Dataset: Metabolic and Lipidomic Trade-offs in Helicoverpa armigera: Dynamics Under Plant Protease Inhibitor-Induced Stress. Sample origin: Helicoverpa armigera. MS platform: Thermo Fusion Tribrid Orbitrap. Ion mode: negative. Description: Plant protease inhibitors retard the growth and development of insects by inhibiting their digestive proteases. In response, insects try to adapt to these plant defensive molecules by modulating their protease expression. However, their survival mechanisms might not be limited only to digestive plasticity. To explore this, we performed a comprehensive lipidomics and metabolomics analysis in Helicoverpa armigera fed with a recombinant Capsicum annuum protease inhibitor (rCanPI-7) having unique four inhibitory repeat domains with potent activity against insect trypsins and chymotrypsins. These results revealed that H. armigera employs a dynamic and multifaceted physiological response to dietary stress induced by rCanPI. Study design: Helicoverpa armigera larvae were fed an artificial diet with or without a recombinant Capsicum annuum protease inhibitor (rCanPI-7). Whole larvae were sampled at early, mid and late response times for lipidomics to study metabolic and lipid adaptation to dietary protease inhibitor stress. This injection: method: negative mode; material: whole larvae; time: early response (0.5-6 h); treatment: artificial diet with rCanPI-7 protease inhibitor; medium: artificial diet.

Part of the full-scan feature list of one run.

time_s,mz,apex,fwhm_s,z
709,804.510,1.8e4,11,-
711,775.557,7.4e4,14,1
711,885.596,5.1e4,16,1
711,580.532,4.7e4,14,-
711,873.595,3.2e4,18,1
711,694.526,2.9e4,11,1
711,979.560,2.3e4,9,1
711,1159.721,2.3e4,53,1
711,701.515,1.6e4,20,-
711,768.519,1.4e4,7,-
711,934.534,1.3e4,7,-
711,562.521,1.1e4,12,-
712,833.554,3.0e4,14,-
712,884.606,1.3e4,20,-
712,859.559,1.0e4,14,-
714,824.545,3.5e4,18,1
716,775.566,8.7e4,9,1
716,775.547,3.1e4,12,-
716,200.599,1.4e4,18,-
716,592.532,1.3e4,12,-
716,204.359,1.1e4,16,-
718,702.545,8.0e4,12,1
718,828.624,7.6e4,11,1
718,862.518,6.3e4,32,1
718,207.648,3.9e4,23,-
718,207.651,2.3e4,28,-
718,605.515,2.0e4,30,-
718,207.898,1.9e4,28,-
718,775.667,1.7e4,14,-
718,902.592,1.3e4,20,-
718,841.616,1.2e4,11,-
720,831.640,4.7e4,27,-
720,925.595,3.4e4,44,-
720,347.172,2.4e4,14,-
720,726.599,1.8e4,11,-
720,207.775,1.5e4,18,-
720,848.585,1.5e4,36,-
720,837.749,1.2e4,23,-
721,776.417,2.0e4,11,-
721,703.578,1.8e4,14,-
